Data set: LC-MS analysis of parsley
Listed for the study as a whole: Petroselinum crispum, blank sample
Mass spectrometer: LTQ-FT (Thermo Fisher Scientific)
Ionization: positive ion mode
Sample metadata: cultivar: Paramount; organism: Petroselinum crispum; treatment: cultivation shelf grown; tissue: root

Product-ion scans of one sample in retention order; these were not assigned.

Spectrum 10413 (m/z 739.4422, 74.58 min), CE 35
peak_mz,int
381.2635,100
382.3623,6

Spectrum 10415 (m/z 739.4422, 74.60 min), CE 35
peak_mz,int
381.2971,100

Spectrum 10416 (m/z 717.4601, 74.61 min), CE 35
peak_mz,int
263.3302,4
307.8734,8
340.2584,5
353.2064,7
359.3823,33
392.2993,6
408.3331,5
409.3668,74
410.3340,18
443.2811,11
510.3594,4
545.5717,9
546.5594,5
551.5062,5
569.3781,100
570.1208,18
571.3657,6
587.2167,29
588.4009,9
619.9516,7
627.1118,6
641.5493,33
645.7094,6
651.9495,4
671.0931,8
694.9911,4
698.4025,66
699.4221,87

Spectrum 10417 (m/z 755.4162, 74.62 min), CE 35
peak_mz,int
354.0468,9
359.0965,3
360.1984,7
373.1730,3
396.3702,21
397.2867,100
481.4799,3
514.0316,5
558.7802,5
564.4283,4
583.2088,6
591.4777,6
616.5947,4
622.5809,10
625.3489,4
632.4857,4
639.4610,4
662.2323,4
662.9889,3
665.6742,4
715.0020,6
719.4606,6
723.1812,4
727.2979,3
736.7345,13
737.5611,16
739.0862,4
745.4250,4

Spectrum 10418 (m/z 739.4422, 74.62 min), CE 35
peak_mz,int
381.2625,100
382.3702,5

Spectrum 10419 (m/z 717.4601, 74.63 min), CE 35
peak_mz,int
266.1451,9
359.3315,100
360.1742,22
389.0522,8
400.3843,8
409.1870,30
410.3498,37
421.3707,9
533.4165,9
544.6382,8
565.6576,9
570.6219,26
571.4040,45
578.6452,7
587.6989,20
588.4961,34
589.3766,37
596.3618,8
597.4167,13
653.7970,15
668.2299,9
672.2414,13
690.3733,9
699.3647,49
700.4420,69
701.5810,8
704.1866,9
710.0307,8

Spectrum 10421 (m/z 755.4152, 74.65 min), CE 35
peak_mz,int
341.9525,5
397.2902,100
474.9043,3
496.3188,4
501.9566,3
504.3701,3
507.1548,3
508.2241,5
513.4205,10
575.3969,6
583.4889,17
584.4652,5
619.3984,3
625.1123,3
626.6669,3
628.5167,5
648.4793,3
652.5081,3
667.7773,5
676.3329,4
692.1467,4
693.9382,3
709.3047,9
710.8257,6
731.6497,11
736.4108,9
737.5485,36
738.4200,3

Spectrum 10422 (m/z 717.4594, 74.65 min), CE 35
peak_mz,int
257.7669,7
309.2880,29
324.8511,8
343.3073,9
359.4387,100
360.4077,9
409.3804,22
410.4706,32
413.1761,11
422.4554,12
444.3978,27
515.6836,10
538.9625,10
551.6931,12
570.5512,52
588.7307,54
589.4595,66
632.3486,7
643.6094,9
644.3627,12
655.5482,11
671.4857,11
672.2620,12
674.4875,10
685.4609,11
699.7401,97
700.5872,26

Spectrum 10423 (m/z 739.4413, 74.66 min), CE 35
peak_mz,int
381.2749,100
382.3043,5

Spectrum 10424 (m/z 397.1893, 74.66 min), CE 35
peak_mz,int
136.9604,6
158.9796,2
173.0058,2
243.1884,3
272.9987,2
275.1784,100
276.1732,22
309.2419,4
319.2153,2
320.2477,3
338.3171,2
352.3274,2
355.0359,3
364.2799,13
365.1524,4
367.2044,3
378.4098,23
379.2590,28
380.3517,4
387.6770,2

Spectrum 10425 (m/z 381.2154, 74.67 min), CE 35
peak_mz,int
177.0499,5
199.1261,3
200.9466,4
206.9019,4
209.1873,8
254.0500,4
277.0774,4
284.1968,5
291.2518,6
297.2076,7
299.1030,5
303.9685,7
321.0947,3
322.6562,5
331.0015,10
331.7937,3
335.2758,7
336.2890,13
339.1017,5
353.3282,44
358.7164,4
359.6824,15
363.2779,100
364.1815,3
366.3007,6
371.2177,25
377.2136,5
379.2997,6

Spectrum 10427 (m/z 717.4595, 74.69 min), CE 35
peak_mz,int
288.0580,6
309.0156,5
349.3431,5
358.3700,12
359.4409,48
409.2300,25
410.3699,15
411.4099,18
421.4096,6
430.2188,12
437.3403,10
502.2195,6
508.5203,6
570.5056,36
571.5416,18
576.3637,7
584.3455,6
588.0094,19
589.4457,31
628.2689,5
643.5356,7
670.3327,5
672.3292,7
686.1666,5
699.6422,100
700.6356,52
708.5970,6
709.4839,8

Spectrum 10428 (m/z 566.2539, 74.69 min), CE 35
peak_mz,int
215.0864,4
259.2106,17
271.0816,25
272.1428,5
276.2615,4
291.2524,6
292.2058,5
318.2031,14
334.3085,6
359.4250,5
370.3906,4
386.2786,44
386.9889,26
388.2850,59
419.2818,11
420.3453,13
428.4305,4
433.2166,13
434.1790,3
463.3430,17
473.2754,4
474.2970,5
491.2840,100
501.0421,4
502.2788,4
520.1626,7
548.3320,93
549.3913,19

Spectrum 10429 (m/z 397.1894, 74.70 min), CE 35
peak_mz,int
137.0264,5
243.2195,7
275.1865,100
276.2794,15
309.3249,4
320.2075,4
346.2863,2
364.3674,11
367.2305,2
378.3297,19
379.3596,15
380.2766,4
388.3956,2

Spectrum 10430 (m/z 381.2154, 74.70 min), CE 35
peak_mz,int
121.9812,3
157.0078,4
184.9930,6
187.0697,3
204.9670,3
207.0083,3
246.2190,3
266.9953,5
279.3324,3
309.1795,3
311.1250,3
317.2752,4
320.2914,4
335.1969,10
336.1654,9
349.9502,7
353.3015,39
359.6998,3
361.3862,3
363.2214,100
364.2714,17
371.3382,41

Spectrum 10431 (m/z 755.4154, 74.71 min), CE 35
peak_mz,int
324.1804,2
395.1877,3
397.2903,100
398.3531,6
437.4099,3
513.2863,2
539.1989,2
567.6132,5
583.4672,11
595.0980,4
598.6814,3
599.5953,2
604.7312,2
606.3256,3
613.0109,4
635.2957,2
640.5266,5
657.6183,3
693.5783,3
695.2367,6
709.6404,3
710.4394,5
719.0846,2
719.7911,4
721.4182,3
737.5845,14
738.6476,12
739.2527,6

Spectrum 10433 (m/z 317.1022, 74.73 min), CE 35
peak_mz,int
231.0240,9
232.2514,15
233.0384,100

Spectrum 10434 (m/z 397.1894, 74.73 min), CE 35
peak_mz,int
137.0560,5
243.2123,5
275.1879,100
276.2852,16
309.3173,4
320.2330,4
364.2889,13
365.3363,4
378.2969,12
379.2987,12
388.3161,7

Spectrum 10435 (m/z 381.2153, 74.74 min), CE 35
peak_mz,int
119.1189,3
145.1324,4
155.1275,3
160.8559,3
189.1470,5
193.0188,4
206.2060,2
211.1002,4
228.1144,3
251.1799,5
252.2906,10
259.2245,4
262.0850,3
267.0936,3
285.9568,3
297.1275,4
321.3754,8
323.3763,7
334.3298,7
335.2802,13
336.3350,7
344.0760,4
353.2006,26
362.3292,17
363.2970,100
371.4555,44
372.7268,9

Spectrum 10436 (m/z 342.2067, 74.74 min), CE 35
peak_mz,int
129.9541,4
133.9451,5
148.0416,5
159.8979,4
172.1122,17
184.0421,10
188.0133,39
189.0676,7
190.0204,16
212.1293,6
216.1696,5
218.0760,23
226.1296,4
230.1292,64
232.0858,4
244.1820,6
254.2445,14
258.2422,8
272.3065,5
282.2035,9
288.2115,4
296.2442,75
298.2372,25
300.2303,17
306.2968,4
314.2383,58
323.3031,63
324.2591,100

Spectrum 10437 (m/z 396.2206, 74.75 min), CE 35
peak_mz,int
136.9371,6
243.2367,6
275.1320,100
309.1306,4
320.2915,3
364.2566,13
377.6601,5
378.2966,14

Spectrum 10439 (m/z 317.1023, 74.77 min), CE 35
peak_mz,int
231.0659,10
232.2599,12
233.0308,100

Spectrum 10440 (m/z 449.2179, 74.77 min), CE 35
peak_mz,int
154.9688,2
245.2118,7
287.1944,3
329.2514,6
331.2582,2
335.3524,2
339.2267,3
351.1910,4
353.2354,3
371.2108,14
381.3070,8
389.2232,7
399.2307,37
413.3174,18
417.1882,3
431.2082,100

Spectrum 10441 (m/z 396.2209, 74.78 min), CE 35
peak_mz,int
136.9689,6
243.2262,6
247.2210,2
275.2416,100
309.2422,4
320.3742,3
346.2236,4
364.2893,12
378.3770,13
387.2348,2

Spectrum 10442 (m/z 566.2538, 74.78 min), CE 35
peak_mz,int
215.0735,3
259.2967,18
260.2799,4
264.1924,4
276.1987,5
291.3574,5
292.2674,3
298.2166,3
316.3715,3
318.1474,15
334.2620,9
387.4146,5
388.3044,56
389.2893,12
419.2701,10
420.2560,17
421.2599,3
445.2175,4
446.2875,3
463.2417,20
464.3937,6
474.2864,4
491.2878,100
492.2888,27
502.2166,3
548.3141,86
549.3111,47
550.2731,7

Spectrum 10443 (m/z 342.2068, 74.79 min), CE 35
peak_mz,int
133.9348,7
135.0774,5
148.0152,4
172.0480,17
184.0556,8
188.0767,41
189.0382,7
190.0720,15
212.1449,6
216.1313,5
218.0927,22
226.1239,5
230.0660,60
244.1492,6
247.2509,5
254.2290,16
256.2001,7
258.2174,10
272.2791,5
282.2899,9
288.2379,5
296.2010,74
298.1867,31
300.2814,18
305.2199,4
314.3612,60
323.2645,84
324.2732,100

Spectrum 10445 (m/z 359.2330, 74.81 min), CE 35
peak_mz,int
148.1053,6
172.1387,2
188.1349,3
189.1090,2
190.0850,2
193.0497,9
205.0703,17
261.2538,2
272.3363,16
276.2470,2
282.2484,6
296.3437,2
300.2207,48
324.2008,8
342.2602,100

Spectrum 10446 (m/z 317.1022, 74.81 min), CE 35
peak_mz,int
231.0519,9
232.2547,12
233.0249,100

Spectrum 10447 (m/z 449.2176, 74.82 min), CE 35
peak_mz,int
154.9866,4
245.2083,8
259.0836,3
311.2531,3
325.3465,2
327.3440,2
329.3240,11
331.2507,4
335.2669,3
339.1926,6
341.3116,2
351.2751,3
353.2968,5
357.2707,2
363.2756,4
371.2463,16
381.2650,10
389.2499,5
395.2382,2
399.2314,43
413.2394,13
417.3835,4
431.2125,100

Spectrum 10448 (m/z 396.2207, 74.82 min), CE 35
peak_mz,int
136.9786,5
159.0960,2
243.1879,4
275.2277,100
309.3764,3
320.3338,3
346.3784,2
364.3143,15
377.2844,5
378.2706,17

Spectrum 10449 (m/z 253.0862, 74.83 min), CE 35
peak_mz,int
107.0119,2
129.0191,9
150.9693,100
167.2052,2
169.0455,2
185.1214,3
197.1996,5
225.2290,10
235.1274,7
238.1035,14
253.0841,57

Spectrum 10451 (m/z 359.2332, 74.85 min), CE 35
peak_mz,int
148.0578,6
172.1291,2
188.0452,2
189.1010,3
193.0995,8
205.0863,18
261.2597,2
272.2484,17
276.2706,2
282.3106,5
296.2826,2
300.2377,49
314.3727,3
324.3083,8
341.4175,28
342.2562,100

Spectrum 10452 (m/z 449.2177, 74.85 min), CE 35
peak_mz,int
177.1227,2
245.1169,10
259.1972,3
311.1635,2
327.2810,4
329.1766,10
331.2434,3
335.2835,4
339.1700,6
341.2769,2
351.2062,3
353.2670,4
355.2712,2
363.2120,2
371.2317,13
381.2550,9
389.2799,6
395.3296,2
399.2715,44
413.1847,12
417.2349,3
431.1959,100

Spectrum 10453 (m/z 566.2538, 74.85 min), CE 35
peak_mz,int
215.1335,5
259.1873,19
260.2933,3
264.2168,4
276.2892,5
291.2617,6
292.2439,4
298.2468,3
318.2670,13
334.2307,9
370.3094,3
388.3093,55
389.3010,11
419.2716,10
420.2925,17
421.3511,4
445.3303,3
446.2731,3
463.2784,19
464.3414,5
473.3730,3
474.3141,3
491.2943,100
492.3034,27
502.3487,2
548.3427,79
549.2949,43
550.3780,6

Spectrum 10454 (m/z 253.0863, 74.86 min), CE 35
peak_mz,int
129.0140,9
150.9826,100
167.1534,4
179.1453,3
185.0771,3
197.1163,7
207.1732,2
225.1776,12
235.2505,3
238.1014,20

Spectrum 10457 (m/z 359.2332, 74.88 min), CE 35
peak_mz,int
148.0170,5
172.0089,2
188.0581,2
189.0328,2
193.0347,8
205.0404,15
272.2418,16
276.3327,3
282.3491,5
300.2283,46
314.3380,3
324.2879,9
341.2585,23
342.2216,100

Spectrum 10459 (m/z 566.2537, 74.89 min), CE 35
peak_mz,int
215.0630,4
259.1795,19
260.3149,4
264.1268,4
276.2406,5
291.2812,6
298.1214,3
318.2703,12
319.3328,3
334.2609,7
370.3773,3
388.2794,50
389.2841,11
419.2395,9
420.2778,13
421.3079,4
445.2765,3
446.2932,3
463.2803,19
464.3373,6
474.2581,4
491.2983,100
492.2985,26
502.3229,2
520.3289,3
548.3278,78
549.3112,41
550.3138,6

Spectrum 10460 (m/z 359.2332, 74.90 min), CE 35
peak_mz,int
148.0062,16
148.9992,4
172.0901,5
174.0379,3
188.1357,7
189.1257,4
190.0878,5
191.0012,5
193.1737,6
205.0590,19
206.1597,9
259.2874,3
261.2375,3
272.2379,38
273.2954,17
276.1397,6
282.2682,11
283.2199,5
288.2348,4
296.2383,5
300.2132,78
301.2169,42
314.3135,7
324.1505,17
325.3247,8
341.4084,29
342.3031,100
343.2387,75

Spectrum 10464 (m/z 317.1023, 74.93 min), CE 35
peak_mz,int
231.1495,9
233.0779,100
234.0600,13

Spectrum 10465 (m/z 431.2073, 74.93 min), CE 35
peak_mz,int
189.0907,9
255.1186,4
297.2712,3
299.2486,3
311.2736,5
313.3044,12
321.2516,12
325.3445,12
327.1711,12
335.3302,9
339.1380,7
341.2491,6
343.2490,10
351.4162,3
353.1484,51
355.3950,12
363.1951,3
367.2454,5
369.3703,13
371.2173,26
373.3367,20
381.3207,41
383.3070,5
385.2968,13
395.2526,22
399.2143,15
403.3380,6
413.2383,100

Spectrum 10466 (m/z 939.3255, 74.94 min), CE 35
peak_mz,int
317.9576,30
587.3093,39
631.6266,96
776.0562,50
791.7931,44
809.4788,79
829.7799,31
897.5399,28
920.1953,100
920.8269,47

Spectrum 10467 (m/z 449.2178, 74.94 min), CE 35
peak_mz,int
155.0002,3
245.2469,10
246.2479,5
259.2509,3
272.2716,4
300.2507,5
329.2974,8
330.3194,6
331.2938,3
339.2803,3
340.2953,3
353.2889,4
363.4142,3
364.3053,3
371.4167,14
372.3786,10
381.2469,8
382.2702,9
389.2871,6
390.3035,8
395.3372,3
399.2439,31
400.2423,36
413.3134,4
414.3476,6
422.4140,5
431.2366,80
432.3362,100

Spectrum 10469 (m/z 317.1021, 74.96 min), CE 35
peak_mz,int
231.1571,10
233.0830,100
234.0198,17

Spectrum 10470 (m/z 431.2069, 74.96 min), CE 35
peak_mz,int
189.0421,9
293.2719,3
309.2352,3
311.1725,6
313.3290,13
321.2459,7
325.3042,12
327.2767,8
335.2351,8
337.2213,3
339.3490,3
341.2374,6
343.3923,7
351.3167,2
353.2151,53
355.3171,10
359.3342,4
363.2176,4
369.2620,13
371.2309,33
373.2718,16
381.3361,46
383.2878,4
385.3264,15
395.3344,24
399.2897,13
403.3058,5
413.2177,100

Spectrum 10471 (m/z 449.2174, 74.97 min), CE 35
peak_mz,int
177.0865,4
245.2816,12
246.3046,4
259.2068,3
272.2843,4
300.2642,5
327.1912,5
329.2803,14
330.2158,8
331.2829,5
339.2571,6
340.2565,4
363.0039,3
364.1900,4
371.1631,13
372.2574,9
381.2338,8
382.3371,10
389.2855,10
390.3154,5
395.2711,4
399.2644,35
400.3099,34
413.2655,6
414.2985,5
422.3028,4
431.2399,100
432.2570,92

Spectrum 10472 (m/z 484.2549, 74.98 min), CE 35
peak_mz,int
275.3255,4
334.1151,4
342.3471,4
352.1418,3
368.3436,6
380.9294,6
384.4630,5
389.2058,4
419.3059,13
420.0233,6
438.4291,5
440.6824,9
443.2500,3
444.4221,8
447.0362,7
448.4495,3
466.3283,100
467.0915,7
475.3679,6

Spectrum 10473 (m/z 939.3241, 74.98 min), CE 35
peak_mz,int
532.1304,29
653.2141,24
688.4977,42
707.2239,34
763.8905,24
774.6188,22
775.6042,24
776.2925,37
809.3302,23
812.1404,24
879.6973,32
906.2764,32
920.5100,100
921.5948,86
922.7037,32

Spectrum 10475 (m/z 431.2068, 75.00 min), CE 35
peak_mz,int
189.1333,11
265.2146,3
287.1557,3
299.3412,3
311.2753,8
313.2958,10
321.1714,8
325.3517,11
327.2915,9
335.3037,5
337.3917,4
339.2538,4
341.2864,6
343.2578,7
351.2815,3
353.2157,44
355.2878,9
363.3306,5
367.3134,6
369.3502,11
371.2902,33
373.2462,17
381.2838,39
385.3521,14
395.3433,22
399.2975,11
403.3436,3
413.3192,100

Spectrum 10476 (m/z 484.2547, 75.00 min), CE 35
peak_mz,int
184.0789,4
201.0024,4
274.9978,4
283.2231,5
286.8419,5
306.0804,3
335.8510,5
337.8479,6
341.2741,3
345.1540,2
398.6743,3
420.3459,7
423.6796,5
430.3778,12
434.3471,6
438.4495,14
443.2028,5
448.9956,4
466.2771,100
467.3583,18
475.5611,13

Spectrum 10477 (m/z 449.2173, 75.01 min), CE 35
peak_mz,int
245.2145,12
246.2281,4
272.3239,3
327.3166,3
329.2134,9
330.2404,5
331.3018,4
335.3353,3
339.3315,6
340.2785,3
353.3142,3
354.3043,3
357.1584,3
363.2611,4
371.1790,13
372.2182,8
381.2406,10
382.3070,6
389.2097,6
390.2829,4
395.3438,3
396.3706,3
399.2646,39
400.3284,27
413.2931,6
414.3521,5
431.2571,100
432.2839,69

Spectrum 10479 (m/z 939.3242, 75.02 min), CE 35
peak_mz,int
588.5755,24
608.5099,33
676.8681,80
790.9398,27
835.4364,47
848.0639,32
857.0165,47
877.5919,30
878.7551,38
888.4899,38
895.2476,42
897.6690,39
920.2875,100
921.5114,86
